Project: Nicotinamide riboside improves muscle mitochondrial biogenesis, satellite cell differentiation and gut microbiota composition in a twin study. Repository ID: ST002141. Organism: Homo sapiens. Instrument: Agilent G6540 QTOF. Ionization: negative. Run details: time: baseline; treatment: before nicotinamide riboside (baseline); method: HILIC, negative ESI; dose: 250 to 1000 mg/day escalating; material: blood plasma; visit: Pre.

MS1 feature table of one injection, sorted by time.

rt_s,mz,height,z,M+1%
185,444.991,9.0e2,-,-
185,687.004,8.8e2,-,-
185,462.994,8.6e2,-,-
186,400.992,1.2e3,-,-
186,512.997,9.4e2,-,-
186,418.989,9.1e2,-,-
186,502.997,1.2e3,-,-
186,388.999,1.2e3,-,-
186,534.996,1.0e3,-,-
186,487.004,1.0e3,-,-
186,605.004,1.0e3,-,-
186,394.985,9.8e2,-,-
186,492.993,9.8e2,-,-
186,230.987,9.6e2,-,-
186,360.993,9.5e2,-,-
186,897.008,9.1e2,-,-
186,304.986,8.9e2,-,-
186,685.004,8.7e2,-,-
186,478.994,8.6e2,-,-
186,446.995,8.5e2,-,-
187,370.998,1.1e3,-,-
187,256.990,1.0e3,-,-
187,629.005,9.1e2,-,-
187,537.000,8.9e2,-,-
188,422.995,1.3e3,-,-
188,294.985,1.1e3,-,-
188,338.992,9.8e2,-,-
188,545.001,9.5e2,-,-
188,505.001,9.1e2,-,-
188,384.993,9.0e2,-,-
188,767.001,8.9e2,-,-
188,753.002,8.8e2,-,-
188,694.996,8.7e2,-,-
188,306.998,8.4e2,-,-
188,430.995,9.7e2,-,-
188,396.996,9.2e2,-,-
191,1222.458,1.2e3,1,49
191,1306.414,1.1e3,1,54
191,1474.335,8.7e2,-,-
191,1220.458,8.4e2,-,-
192,1390.381,9.7e2,1,71
192,466.804,9.8e2,-,-
193,382.843,1.1e3,-,-
195,268.989,9.7e2,-,-
195,330.994,8.9e2,-,-
196,68.996,1.2e3,-,-
196,572.998,8.9e2,-,-
196,563.004,8.5e2,-,-
197,630.423,1.2e3,-,-
197,554.497,9.4e2,-,-
197,620.993,9.3e2,-,-
197,1000.084,9.2e2,-,-
197,420.998,9.4e2,-,-
197,258.765,9.1e2,-,-
198,704.357,1.0e3,-,-
202,771.002,9.5e2,-,-
202,420.992,8.9e2,-,-
202,482.559,1.2e3,-,-
202,502.996,1.2e3,-,-
202,334.695,1.2e3,-,-
202,484.997,1.1e3,-,-
202,260.761,1.1e3,-,-
202,396.988,1.0e3,-,-
202,230.990,9.7e2,-,-
202,510.996,9.4e2,-,-
202,410.984,9.1e2,-,-
202,476.991,8.6e2,-,-
202,422.990,8.6e2,-,-
203,544.999,1.3e3,-,-
203,482.995,1.3e3,-,-
203,352.996,1.2e3,-,-
203,378.996,1.2e3,-,-
203,520.994,1.2e3,-,-
203,430.997,1.2e3,-,-
203,556.491,1.1e3,-,-
203,262.997,1.1e3,-,-
203,428.998,1.1e3,-,-
203,284.997,1.1e3,-,-
203,394.989,1.1e3,-,-
203,160.843,1.1e3,-,-
203,598.997,1.1e3,-,-
203,382.998,1.1e3,-,-
203,436.993,1.1e3,-,-
203,614.995,1.0e3,-,-
203,324.991,9.3e2,-,-
203,780.285,9.1e2,-,-
203,330.699,8.5e2,-,-
203,606.992,8.4e2,-,-
203,565.002,1.2e3,-,-
203,500.995,1.2e3,-,-
203,574.996,1.2e3,-,-
203,366.995,1.2e3,-,-
203,1002.085,1.2e3,-,-
203,481.004,1.2e3,-,-
203,449.001,1.2e3,-,-
203,538.996,1.2e3,-,-
203,533.001,1.1e3,-,-
203,452.993,1.1e3,-,-
203,745.005,1.1e3,-,-
203,629.003,1.1e3,-,-
203,610.997,1.1e3,-,-
203,528.999,1.1e3,-,-
203,346.998,1.1e3,-,-
203,588.996,1.1e3,-,-
203,709.008,1.0e3,-,-
203,669.002,1.0e3,-,-
203,663.002,1.0e3,-,-
203,446.997,1.0e3,-,-
203,807.007,1.0e3,-,-
203,696.999,9.9e2,-,-
203,537.004,9.8e2,-,-
203,399.003,9.6e2,-,-
203,673.003,9.5e2,-,-
203,646.999,9.4e2,-,-
203,489.000,9.3e2,-,-
203,563.003,9.2e2,-,-
203,462.993,9.1e2,-,-
203,711.000,9.0e2,-,-
203,746.996,8.9e2,-,-
203,749.000,8.6e2,-,-
203,282.997,8.5e2,-,-
203,889.005,8.4e2,-,-
203,558.992,8.4e2,-,-
204,578.999,1.3e3,-,-
204,677.007,1.2e3,-,-
204,370.996,1.2e3,-,-
204,402.990,1.1e3,-,-
204,474.993,1.1e3,-,-
204,631.002,1.1e3,-,-
204,715.003,1.1e3,-,-
204,484.556,1.0e3,-,-
204,706.353,1.0e3,-,-
204,658.995,9.3e2,-,-
204,380.991,9.2e2,-,-
204,751.007,8.8e2,-,-
204,871.005,8.7e2,-,-
204,480.563,8.5e2,-,-
204,963.007,8.5e2,-,-
204,680.998,8.5e2,-,-
205,254.990,1.2e3,-,-
205,373.000,1.2e3,-,-
205,661.005,1.1e3,-,-
205,627.000,1.1e3,-,-
205,314.997,1.0e3,-,-
205,632.999,1.0e3,-,-
205,590.998,1.0e3,-,-
205,496.998,1.0e3,-,-
205,572.996,9.6e2,-,-
205,685.006,9.5e2,-,-
205,476.998,9.4e2,-,-
205,613.004,9.4e2,-,-
205,779.008,9.1e2,-,-
205,542.995,8.9e2,-,-
205,708.349,8.8e2,-,-
205,632.420,8.7e2,-,-
205,530.999,1.3e3,-,-
205,514.992,1.2e3,-,-
205,468.991,1.2e3,-,-
205,535.001,1.2e3,-,-
205,686.999,1.2e3,-,-
205,513.001,1.0e3,-,-
205,793.001,1.0e3,-,-
205,412.992,9.9e2,-,-
205,712.998,9.8e2,-,-
205,526.999,9.3e2,-,-
205,743.003,9.2e2,-,-
205,364.994,8.6e2,-,-
205,739.006,8.5e2,-,-
205,809.005,8.4e2,-,-
205,410.994,8.4e2,-,-
206,388.996,1.3e3,-,-
206,334.994,1.2e3,-,-
206,434.997,1.2e3,-,-
206,466.996,1.2e3,-,-
206,516.998,1.1e3,-,-
206,655.006,1.1e3,-,-
206,442.994,1.1e3,-,-
206,342.993,1.1e3,-,-
206,765.015,1.0e3,-,-
206,162.839,9.9e2,-,-
206,785.005,9.3e2,-,-
206,492.997,9.0e2,-,-
206,699.009,8.4e2,-,-
206,268.991,1.3e3,-,-
206,404.996,1.2e3,-,-
206,354.990,1.1e3,-,-
206,280.989,1.1e3,-,-
206,708.996,1.1e3,-,-
206,456.994,1.0e3,-,-
206,558.998,1.0e3,-,-
206,817.001,1.0e3,-,-
206,617.002,1.0e3,-,-
206,642.998,9.9e2,-,-
206,266.993,9.5e2,-,-
206,460.994,9.3e2,-,-
206,605.005,9.1e2,-,-
206,801.001,9.1e2,-,-
206,841.007,8.4e2,-,-
207,608.998,1.1e3,-,-
207,790.996,1.0e3,-,-
207,540.998,9.8e2,-,-
207,811.004,8.4e2,-,-
208,515.000,1.2e3,-,-
208,566.998,1.2e3,-,-
208,338.994,1.2e3,-,-
208,316.993,1.1e3,-,-
208,296.997,1.1e3,-,-
208,637.005,1.0e3,-,-
208,717.001,9.8e2,-,-
208,392.993,9.7e2,-,-
208,328.992,9.2e2,-,-
208,330.994,8.6e2,-,-
208,683.010,8.5e2,-,-
208,701.007,8.3e2,-,-
208,336.989,1.1e3,-,-
208,552.997,1.1e3,-,-
208,420.997,1.1e3,-,-
208,619.001,9.2e2,-,-
208,723.001,9.2e2,-,-
208,570.990,8.7e2,-,-
209,703.002,1.0e3,-,-
209,370.999,1.0e3,-,-
209,426.991,9.7e2,-,-
209,679.002,9.2e2,-,-
209,476.989,9.2e2,-,-
209,729.005,8.8e2,-,-
209,577.002,8.4e2,-,-
210,306.999,1.3e3,-,-
210,304.990,9.4e2,-,-
210,597.003,8.6e2,-,-
210,288.992,8.4e2,-,-
210,212.996,9.7e2,-,-
210,380.994,9.6e2,-,-
210,719.002,8.6e2,-,-
211,568.995,1.1e3,-,-
211,540.991,1.0e3,-,-
211,402.995,9.6e2,-,-
211,731.001,8.8e2,-,-
211,677.000,8.4e2,-,-
211,462.176,1.2e3,-,-
211,550.996,1.1e3,-,-
211,344.987,1.1e3,-,-
211,619.000,1.0e3,-,-
211,506.993,1.0e3,-,-
211,346.994,9.9e2,-,-
211,360.996,9.4e2,-,-
211,430.990,9.1e2,-,-
211,414.990,8.6e2,-,-
212,388.993,1.2e3,-,-
212,468.995,1.2e3,-,-
212,492.999,9.9e2,-,-
212,613.001,9.5e2,-,-
212,362.991,8.6e2,-,-
212,825.004,8.4e2,-,-
213,320.997,1.1e3,-,-
213,789.004,9.7e2,-,-
213,576.995,8.7e2,-,-
213,274.995,8.6e2,-,-
213,522.997,1.2e3,-,-
213,382.994,9.5e2,-,-
213,759.002,8.8e2,-,-
214,524.998,1.1e3,-,-
214,444.992,1.1e3,-,-
214,640.998,9.7e2,-,-
214,566.995,9.3e2,-,-
214,340.994,9.2e2,-,-
214,648.998,8.9e2,-,-
214,490.996,1.3e3,-,-
214,438.996,1.3e3,-,-
214,294.985,1.3e3,-,-
214,546.998,1.2e3,-,-
214,725.004,1.1e3,-,-
215,614.998,1.2e3,-,-
215,124.991,1.1e3,-,-
215,570.999,1.0e3,-,-
215,697.007,9.9e2,-,-
215,739.002,8.6e2,-,-
216,604.999,1.3e3,-,-
216,452.998,1.2e3,-,-
216,298.994,1.2e3,-,-
216,603.000,1.1e3,-,-
216,713.002,1.0e3,-,-
216,348.991,9.8e2,-,-
216,480.995,9.3e2,-,-
216,660.996,9.2e2,-,-
216,218.989,1.3e3,-,-
216,400.995,1.3e3,-,-
216,426.995,1.2e3,-,-
216,192.991,9.9e2,-,-
216,341.000,9.8e2,-,-
216,533.004,9.4e2,-,-
216,280.997,8.6e2,-,-
217,422.996,1.2e3,-,-
217,606.998,1.1e3,-,-
217,250.993,1.1e3,-,-
217,486.996,1.0e3,-,-
217,466.993,1.0e3,-,-
217,494.999,1.0e3,-,-
217,481.000,1.0e3,-,-
217,690.997,9.2e2,-,-
217,781.005,9.2e2,-,-
217,448.997,9.1e2,-,-
217,757.013,9.0e2,-,-
217,322.996,1.2e3,-,-
217,485.000,1.1e3,-,-
217,454.999,1.1e3,-,-
217,587.000,1.1e3,-,-
217,636.998,9.6e2,-,-
217,779.000,9.5e2,-,-
217,666.995,9.2e2,-,-
217,733.007,8.6e2,-,-
218,334.990,1.2e3,-,-
218,567.004,1.1e3,-,-
218,594.997,9.7e2,-,-
218,843.013,9.5e2,-,-
218,394.987,9.2e2,-,-
219,462.993,1.2e3,-,-
219,292.988,1.0e3,-,-
219,291.001,1.0e3,-,-
219,284.997,9.8e2,-,-
219,421.002,9.3e2,-,-
219,563.005,8.6e2,-,-
219,436.994,1.1e3,-,-
219,798.998,9.5e2,-,-
219,584.996,9.4e2,-,-
219,687.012,9.3e2,-,-
219,316.999,9.0e2,-,-
220,384.995,1.3e3,-,-
220,532.995,1.1e3,-,-
220,769.002,1.0e3,-,-
220,602.991,9.7e2,-,-
220,598.995,9.1e2,-,-
221,468.994,1.2e3,-,-
221,320.996,9.9e2,-,-
221,693.001,9.7e2,-,-
221,402.995,9.3e2,-,-
221,680.999,9.0e2,-,-
221,574.996,8.7e2,-,-
221,262.995,8.7e2,-,-
221,682.997,8.5e2,-,-
221,466.999,1.2e3,-,-
221,630.998,1.1e3,-,-
221,310.996,9.1e2,-,-
221,701.000,8.7e2,-,-
221,696.997,8.6e2,-,-
222,386.992,1.2e3,-,-
222,590.999,1.2e3,-,-
222,550.995,1.1e3,-,-
222,336.993,1.0e3,-,-
222,476.996,9.8e2,-,-
222,629.000,9.0e2,-,-
222,566.999,1.3e3,-,-
222,434.995,1.3e3,-,-
222,596.998,1.2e3,-,-
222,392.991,1.1e3,-,-
222,707.005,1.0e3,-,-
222,119.036,9.4e2,-,-
222,320.991,8.9e2,-,-
223,316.993,1.3e3,-,-
223,390.995,1.3e3,-,-
223,312.991,1.3e3,-,-
223,725.000,8.8e2,-,-
223,809.008,8.5e2,-,-
223,228.994,8.4e2,-,-
224,372.999,1.3e3,-,-
224,338.994,1.1e3,-,-
224,262.991,1.1e3,-,-
224,362.992,1.0e3,-,-
224,568.993,9.5e2,-,-
224,727.002,9.3e2,-,-
224,791.010,9.2e2,-,-
224,508.998,9.0e2,-,-
224,406.993,1.3e3,-,-
224,314.994,1.2e3,-,-
224,580.999,1.1e3,-,-
224,304.992,1.0e3,-,-
224,577.001,9.4e2,-,-
224,559.000,9.4e2,-,-
224,448.990,8.8e2,-,-
224,460.997,8.5e2,-,-
225,464.999,1.2e3,-,-
225,414.990,1.0e3,-,-
225,639.005,9.9e2,-,-
225,675.000,9.7e2,-,-
225,599.005,8.6e2,-,-
225,743.007,8.4e2,-,-
225,226.994,1.3e3,-,-
225,592.997,1.2e3,-,-
225,240.990,9.7e2,-,-
225,492.996,9.6e2,-,-
225,430.996,9.5e2,-,-
225,502.991,9.0e2,-,-
225,512.993,8.7e2,-,-
226,473.001,1.3e3,-,-
226,670.998,1.0e3,-,-
226,513.000,9.9e2,-,-
226,735.000,9.3e2,-,-
226,510.989,8.9e2,-,-
226,797.001,8.7e2,-,-
226,843.001,8.5e2,-,-
